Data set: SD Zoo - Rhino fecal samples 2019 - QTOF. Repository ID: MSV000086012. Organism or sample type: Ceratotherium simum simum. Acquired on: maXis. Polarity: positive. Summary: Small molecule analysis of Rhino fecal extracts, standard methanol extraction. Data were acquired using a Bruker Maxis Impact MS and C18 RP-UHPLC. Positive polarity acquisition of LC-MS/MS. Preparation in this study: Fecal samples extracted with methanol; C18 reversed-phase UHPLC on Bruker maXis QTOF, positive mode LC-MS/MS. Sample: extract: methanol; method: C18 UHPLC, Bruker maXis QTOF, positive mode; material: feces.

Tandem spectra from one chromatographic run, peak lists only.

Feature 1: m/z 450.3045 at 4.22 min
110.073 40
112.088 3
156.080 32
157.082 3
389.286 2
404.300 30
405.300 7
406.311 6
448.293 3
450.304 100

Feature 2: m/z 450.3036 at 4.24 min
95.062 4
110.073 37
111.074 3
112.087 5
156.080 22
404.298 36
405.298 10
406.310 7
448.282 4
450.304 100

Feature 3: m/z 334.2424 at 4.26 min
118.067 2
162.094 4
176.110 4
177.119 2
190.127 3
191.133 1
272.206 13
273.210 3
290.216 7
334.243 100

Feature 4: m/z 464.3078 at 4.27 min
126.094 3
133.068 3
152.059 5
178.087 4
257.132 4
273.044 13
292.194 4
302.051 7
462.291 7
464.309 100

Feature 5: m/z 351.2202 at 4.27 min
105.072 7
119.089 6
150.095 8
160.077 6
166.088 8
184.172 14
291.200 6
335.206 7
349.208 21
351.221 100

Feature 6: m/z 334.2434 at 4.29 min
160.116 2
162.094 5
176.111 4
177.116 2
190.126 7
191.130 2
272.206 15
273.211 3
290.217 4
334.243 100

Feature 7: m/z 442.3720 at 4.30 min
114.093 16
136.063 12
142.089 17
160.099 39
199.183 20
260.189 12
383.332 19
428.310 9
440.296 10
442.369 100

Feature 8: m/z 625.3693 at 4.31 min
344.179 3
393.979 2
455.995 3
468.258 6
477.998 4
540.016 12
558.028 5
593.342 3
622.038 100
623.041 23

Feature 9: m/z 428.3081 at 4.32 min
98.099 10
101.062 10
118.088 56
126.094 41
144.104 100
145.107 11
242.180 36
338.237 13
356.249 27
428.308 19

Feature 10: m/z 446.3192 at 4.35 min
101.062 7
136.063 14
142.088 35
156.079 4
160.100 100
161.101 8
260.190 6
332.214 13
402.279 8
428.304 6

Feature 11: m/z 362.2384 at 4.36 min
81.072 13
95.088 12
121.101 12
123.119 14
159.119 14
230.157 28
343.095 11
344.229 88
345.237 16
362.240 100

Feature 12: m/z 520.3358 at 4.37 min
206.121 1
384.259 3
385.265 1
402.272 4
403.272 1
420.284 4
421.285 1
477.127 2
518.321 1
520.336 100

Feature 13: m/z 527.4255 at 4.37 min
100.077 20
171.152 22
298.243 17
299.246 3
369.315 4
411.332 6
428.353 4
509.416 6
510.405 4
527.425 100

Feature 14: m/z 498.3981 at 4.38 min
114.092 13
199.183 13
237.190 4
345.151 4
439.361 8
480.388 7
495.308 5
496.282 4
496.375 4
498.398 100

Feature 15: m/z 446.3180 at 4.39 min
133.067 52
136.063 39
137.049 18
142.089 33
145.067 30
160.100 100
161.102 12
171.082 14
332.212 14
444.261 10

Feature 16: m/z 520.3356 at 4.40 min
89.061 1
105.073 1
384.261 3
385.265 1
402.276 5
420.279 4
421.283 2
517.299 2
518.322 3
520.335 100

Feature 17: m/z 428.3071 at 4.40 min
118.088 100
119.090 9
126.093 6
133.067 7
144.104 20
158.120 6
242.177 7
258.173 8
426.329 10
428.308 12

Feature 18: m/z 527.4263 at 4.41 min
100.077 26
114.092 8
171.151 28
199.182 14
298.243 21
418.111 9
467.403 8
509.414 10
525.446 91
527.426 100

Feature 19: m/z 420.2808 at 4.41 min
159.120 7
290.214 10
366.246 8
374.270 16
375.276 13
384.262 24
402.234 7
402.270 34
403.269 10
420.281 100

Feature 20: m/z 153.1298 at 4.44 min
94.067 60
95.074 29
96.082 18
108.083 45
109.086 8
122.062 18
123.068 6
124.078 6
136.078 100
137.085 34

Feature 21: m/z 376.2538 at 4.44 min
81.069 3
93.069 3
105.073 3
121.102 6
146.100 4
272.207 47
273.210 8
290.216 29
291.224 5
376.254 100

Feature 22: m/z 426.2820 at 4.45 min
118.088 6
122.098 9
126.093 7
144.104 3
272.157 11
300.188 13
301.196 100
302.199 22
303.177 3
426.281 46

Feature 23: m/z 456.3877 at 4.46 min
114.094 14
140.144 6
199.184 22
216.210 5
241.137 4
272.206 4
290.216 5
397.351 12
454.266 6
456.387 100

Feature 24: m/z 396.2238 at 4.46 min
103.057 23
107.052 26
131.051 32
212.166 11
230.159 43
231.160 15
248.170 22
378.213 93
379.217 20
396.223 100

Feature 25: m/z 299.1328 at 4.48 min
105.071 13
107.051 100
108.053 7
121.067 6
133.067 76
134.069 6
145.066 30
159.083 9
239.075 21
245.100 8

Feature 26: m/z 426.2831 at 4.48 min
118.088 15
122.099 13
126.093 7
144.104 11
228.164 5
272.156 11
300.189 9
301.197 100
302.200 21
426.283 48

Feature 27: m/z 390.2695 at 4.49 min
101.062 2
146.099 1
160.114 1
244.211 1
272.206 29
273.209 6
290.217 19
291.220 4
292.225 1
390.270 100

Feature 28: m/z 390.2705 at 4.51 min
101.061 3
244.212 2
246.152 2
272.206 34
273.209 6
274.218 2
290.216 23
291.221 4
292.227 1
390.270 100

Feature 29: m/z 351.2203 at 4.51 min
93.073 5
95.088 9
109.073 5
147.117 5
175.077 6
175.113 7
183.120 7
335.268 5
349.204 14
351.220 100

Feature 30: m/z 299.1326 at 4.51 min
105.073 14
107.050 91
108.054 11
121.066 10
133.067 100
134.069 9
145.067 36
159.085 10
239.075 25
245.100 8

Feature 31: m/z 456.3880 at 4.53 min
86.098 12
114.093 10
126.128 5
146.094 4
185.167 21
216.211 6
326.275 22
397.352 7
438.376 5
456.387 100

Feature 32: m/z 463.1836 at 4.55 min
107.050 20
133.066 30
136.065 23
211.078 21
253.091 100
254.093 19
367.264 21
427.158 30
444.280 45
461.299 19

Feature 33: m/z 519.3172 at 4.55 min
101.063 7
382.245 13
400.255 20
401.255 8
418.268 15
475.321 7
501.304 6
502.303 6
517.312 8
519.321 100

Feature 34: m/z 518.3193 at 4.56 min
101.060 2
382.245 8
383.248 2
400.255 11
401.261 4
404.285 2
418.270 5
419.268 2
516.299 3
518.320 100

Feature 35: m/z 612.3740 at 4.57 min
126.091 4
180.105 14
351.219 7
367.209 6
487.287 100
488.289 32
489.292 8
609.370 7
610.361 6
612.373 84

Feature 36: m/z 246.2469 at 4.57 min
88.076 10
102.092 3
105.070 5
106.088 15
119.087 4
124.087 3
184.212 4
202.219 4
228.234 23
246.247 100

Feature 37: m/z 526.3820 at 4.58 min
114.093 8
199.183 9
216.210 5
331.087 8
467.394 6
468.400 4
480.342 4
524.362 8
524.411 12
526.384 100

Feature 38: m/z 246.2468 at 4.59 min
70.067 5
88.078 13
105.069 5
106.089 17
119.085 5
124.089 11
228.236 22
229.237 8
244.210 5
246.247 100

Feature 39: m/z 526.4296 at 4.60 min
114.093 9
199.183 10
216.211 5
315.057 5
331.087 61
332.087 9
467.394 5
524.332 4
524.411 19
526.429 100

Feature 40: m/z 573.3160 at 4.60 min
148.078 11
239.158 8
243.190 14
254.184 9
255.189 100
256.192 22
389.250 9
555.307 26
556.309 13
573.313 19

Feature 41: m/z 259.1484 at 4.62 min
122.062 35
174.118 24
187.090 18
188.131 19
189.106 28
203.156 26
215.085 19
216.130 40
231.153 100
259.147 27

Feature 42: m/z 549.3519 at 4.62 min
299.181 40
300.188 100
301.192 18
424.266 14
425.274 20
426.278 7
549.352 31

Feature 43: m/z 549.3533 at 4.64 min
299.181 46
300.188 100
301.191 20
302.196 2
424.268 9
425.273 18
426.278 6
547.337 3
549.353 26

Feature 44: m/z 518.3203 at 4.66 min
130.087 11
147.045 7
400.255 12
402.269 7
404.283 12
498.292 10
502.327 12
515.353 7
516.336 8
518.322 100

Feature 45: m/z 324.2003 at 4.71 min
93.070 13
103.055 37
105.072 16
107.051 25
131.051 15
133.104 19
150.093 22
176.146 100
177.150 19
324.202 95

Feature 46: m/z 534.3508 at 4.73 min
386.276 4
404.291 3
488.344 10
489.351 3
516.297 3
517.343 3
531.311 3
532.299 4
532.342 6
534.351 100

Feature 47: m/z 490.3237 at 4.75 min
87.046 1
368.265 5
369.270 1
386.275 15
387.277 3
404.287 10
405.289 2
472.316 1
488.313 1
490.325 100

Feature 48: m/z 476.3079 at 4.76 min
440.287 14
441.294 4
458.298 74
459.301 20
460.298 3
474.322 2
476.309 100

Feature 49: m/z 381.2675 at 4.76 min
93.071 5
95.089 6
109.101 3
145.102 6
336.255 8
362.206 3
363.180 4
363.256 10
379.251 10
381.266 100

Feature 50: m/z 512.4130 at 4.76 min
95.086 11
188.074 9
197.167 55
209.081 9
336.259 77
337.265 11
338.269 11
414.261 8
494.403 100
495.409 27

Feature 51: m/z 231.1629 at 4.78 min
69.071 29
81.070 43
83.087 58
93.071 70
97.067 45
107.087 56
111.083 28
121.103 33
149.134 100
159.119 30

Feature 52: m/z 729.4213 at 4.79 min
269.111 10
287.121 16
305.132 48
306.135 6
323.143 4
499.266 100
500.269 28
501.270 5
517.277 3

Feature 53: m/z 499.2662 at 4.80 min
251.099 7
269.111 40
287.122 66
288.125 7
305.133 100
306.136 11
323.143 11
386.274 5
404.284 4
499.267 11

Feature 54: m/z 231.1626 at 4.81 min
69.071 33
79.055 27
81.072 47
83.087 38
93.072 55
97.067 40
107.087 77
121.102 39
131.087 31
149.134 100

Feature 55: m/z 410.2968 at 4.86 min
98.097 14
101.061 11
107.087 12
118.088 20
126.093 40
144.104 100
145.105 16
224.143 14
258.175 15
410.295 28

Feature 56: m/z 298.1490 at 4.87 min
95.086 8
105.071 37
109.101 10
119.088 8
120.082 100
121.086 11
132.083 7
133.087 9
135.117 9
166.089 19

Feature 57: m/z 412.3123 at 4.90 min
118.088 100
119.089 5
126.094 7
135.118 4
144.104 38
200.170 4
392.249 5
394.306 5
410.281 5
412.315 15

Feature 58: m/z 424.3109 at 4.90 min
146.060 48
166.162 33
212.167 74
238.183 47
256.195 62
344.266 24
372.264 31
390.268 63
408.284 100
409.284 25

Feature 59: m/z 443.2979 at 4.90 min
116.110 10
121.103 9
152.060 7
212.168 35
230.179 12
256.194 7
326.238 7
426.269 8
441.292 9
443.296 100

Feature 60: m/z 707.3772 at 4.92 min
290.103 9
397.185 10
439.197 11
457.205 14
564.279 8
582.290 41
583.297 11
689.382 5
705.395 7
707.378 100

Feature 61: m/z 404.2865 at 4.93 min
147.085 3
161.062 4
232.131 3
272.207 26
290.217 15
291.211 4
386.275 73
387.276 22
388.278 4
404.285 100

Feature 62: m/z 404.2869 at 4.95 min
131.088 5
203.074 6
207.072 6
272.204 17
290.214 11
386.215 5
386.276 67
387.275 17
388.295 6
404.286 100

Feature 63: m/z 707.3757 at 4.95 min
290.108 16
351.219 15
363.179 13
564.276 15
582.289 41
583.288 15
595.356 18
705.360 16
705.418 22
707.376 100

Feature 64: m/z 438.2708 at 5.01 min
107.051 4
131.052 5
272.207 14
273.212 3
290.215 14
291.222 4
351.194 3
420.261 39
421.266 11
438.270 100

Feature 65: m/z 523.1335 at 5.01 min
153.023 13
315.093 22
331.086 16
463.101 11
477.137 11
520.312 15
520.350 28
521.281 15
521.320 17
523.137 100

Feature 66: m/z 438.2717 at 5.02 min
95.088 4
103.055 6
131.055 5
272.206 15
273.208 4
290.217 15
291.214 5
420.261 29
421.263 13
438.271 100

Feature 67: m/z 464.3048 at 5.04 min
133.101 12
149.099 10
173.136 10
252.162 36
350.234 22
446.289 12
461.262 11
462.285 12
462.325 18
464.305 100

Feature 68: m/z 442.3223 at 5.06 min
116.109 24
123.082 11
149.135 10
212.168 12
214.186 14
310.248 33
328.252 100
329.260 34
439.280 14
440.321 16

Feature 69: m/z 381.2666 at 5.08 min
81.071 3
93.073 3
95.088 3
137.099 3
143.088 3
159.118 3
193.087 3
363.258 4
379.250 7
381.267 100

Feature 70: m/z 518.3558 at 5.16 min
107.087 1
386.276 4
404.282 1
482.334 4
483.340 2
500.348 33
501.350 16
502.354 3
516.343 3
518.357 100

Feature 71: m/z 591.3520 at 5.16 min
146.062 12
188.074 37
386.275 22
404.287 100
405.293 35
588.387 17
589.273 8
589.366 10
589.397 11
591.352 67

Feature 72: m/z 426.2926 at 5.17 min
93.072 12
105.071 9
107.087 9
235.159 14
237.116 14
406.266 18
408.281 100
409.286 16
424.271 11
426.291 59

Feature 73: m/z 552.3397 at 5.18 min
103.055 1
131.051 2
386.276 2
404.286 3
516.317 3
517.330 1
534.331 43
535.333 14
536.339 4
552.342 100

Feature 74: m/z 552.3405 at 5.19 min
131.054 1
386.276 4
404.285 2
516.317 4
517.320 1
534.330 44
535.332 18
536.335 4
549.363 1
552.341 100

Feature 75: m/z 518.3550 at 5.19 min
386.270 4
404.280 2
482.335 7
500.344 35
501.347 15
502.353 3
515.269 2
515.326 2
516.329 6
518.356 100

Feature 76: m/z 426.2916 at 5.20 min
119.088 6
162.093 5
312.187 8
328.217 11
406.263 8
408.281 100
409.283 27
410.287 8
424.266 6
426.292 46

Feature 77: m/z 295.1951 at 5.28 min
81.071 13
93.073 11
109.067 13
109.102 9
111.047 9
119.088 12
125.062 14
137.061 100
147.120 9
175.114 7

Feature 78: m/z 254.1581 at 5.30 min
79.056 5
91.057 6
93.069 5
103.056 11
105.072 100
106.075 14
159.079 4
159.114 4
229.076 4

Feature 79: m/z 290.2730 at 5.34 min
88.078 25
93.070 7
95.051 5
107.053 8
118.091 7
119.086 7
147.118 6
242.252 100
243.256 17
290.273 33

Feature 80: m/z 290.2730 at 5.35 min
88.078 13
107.088 12
118.088 12
133.103 8
135.083 9
144.080 11
159.118 8
242.252 100
243.251 13
290.271 24

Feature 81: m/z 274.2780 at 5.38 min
88.078 10
95.088 10
100.079 14
106.088 19
119.088 12
254.252 75
255.255 12
256.264 18
272.264 17
274.278 100

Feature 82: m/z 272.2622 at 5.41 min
81.071 5
86.061 8
95.088 7
100.077 13
105.070 5
197.151 6
254.252 100
255.257 12
256.264 8
272.261 18

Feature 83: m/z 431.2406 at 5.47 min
91.055 28
105.072 18
117.072 11
120.082 72
133.067 100
134.070 19
136.065 11
137.046 26
152.109 26
159.120 12

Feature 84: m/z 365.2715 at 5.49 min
107.084 3
121.064 5
121.105 5
135.119 3
165.052 3
181.103 3
264.160 3
363.215 3
363.252 13
365.271 100

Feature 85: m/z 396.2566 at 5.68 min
124.051 4
133.069 5
136.051 8
155.011 4
224.241 100
225.246 15
242.251 18
278.253 4
322.221 6
378.246 5

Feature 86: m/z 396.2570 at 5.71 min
98.985 4
155.015 6
171.119 3
209.081 4
224.240 100
225.246 11
242.252 26
243.253 4
378.253 5
396.254 5

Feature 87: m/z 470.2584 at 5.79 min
88.040 7
95.086 8
119.089 10
155.013 22
159.118 7
173.023 11
211.210 9
285.246 100
286.248 14
298.240 10

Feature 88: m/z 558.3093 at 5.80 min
122.059 14
158.083 59
176.093 19
220.040 10
285.247 100
286.251 22
504.278 9
555.277 12
555.369 9
556.277 9

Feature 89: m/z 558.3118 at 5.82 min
122.062 22
123.044 20
158.084 56
176.096 25
285.247 100
286.246 17
294.077 17
504.282 19
555.268 23
556.271 20

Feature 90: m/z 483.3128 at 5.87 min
130.051 14
141.067 19
142.052 23
149.099 14
149.136 13
187.073 15
205.084 14
279.234 16
297.247 15
299.264 100

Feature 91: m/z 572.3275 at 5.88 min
122.063 7
188.096 7
276.070 13
299.263 26
300.265 7
488.281 15
569.283 100
569.378 8
570.286 69
570.394 7

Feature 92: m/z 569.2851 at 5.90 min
123.044 2
237.115 1
299.264 5
488.290 2
523.241 4
524.240 2
541.289 2
567.273 3
567.347 2
569.284 100

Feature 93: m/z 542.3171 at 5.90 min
122.061 65
123.062 6
140.074 21
158.083 100
176.094 36
220.039 50
276.068 45
470.269 7
488.286 59
489.288 18

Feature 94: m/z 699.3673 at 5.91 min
123.044 8
253.109 8
321.201 6
335.229 8
437.204 7
537.316 9
696.372 6
696.442 6
697.428 7
699.367 100

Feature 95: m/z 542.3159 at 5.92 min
122.061 75
123.066 9
140.072 21
158.084 100
159.085 9
176.094 43
220.040 41
276.068 30
488.283 78
489.284 27

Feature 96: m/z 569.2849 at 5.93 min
122.061 4
137.057 4
200.146 3
209.081 4
256.136 5
273.160 3
299.263 9
311.112 3
567.267 19
569.284 100

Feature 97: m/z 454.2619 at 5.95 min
88.040 20
98.987 36
109.103 11
155.013 100
236.242 50
238.252 12
282.247 83
283.248 14
285.246 51
286.249 12

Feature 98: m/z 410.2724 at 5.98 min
84.082 3
98.987 3
155.013 8
238.256 100
239.259 18
256.266 29
257.269 5
336.235 6
392.260 5
410.271 7

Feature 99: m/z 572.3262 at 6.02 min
122.062 14
140.071 16
158.084 34
176.095 14
220.043 14
299.263 100
300.263 21
569.281 99
569.385 18
570.287 51

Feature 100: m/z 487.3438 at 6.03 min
84.046 17
95.088 13
130.051 100
142.052 63
187.074 28
188.058 38
205.084 80
299.263 57
300.266 17
487.344 21
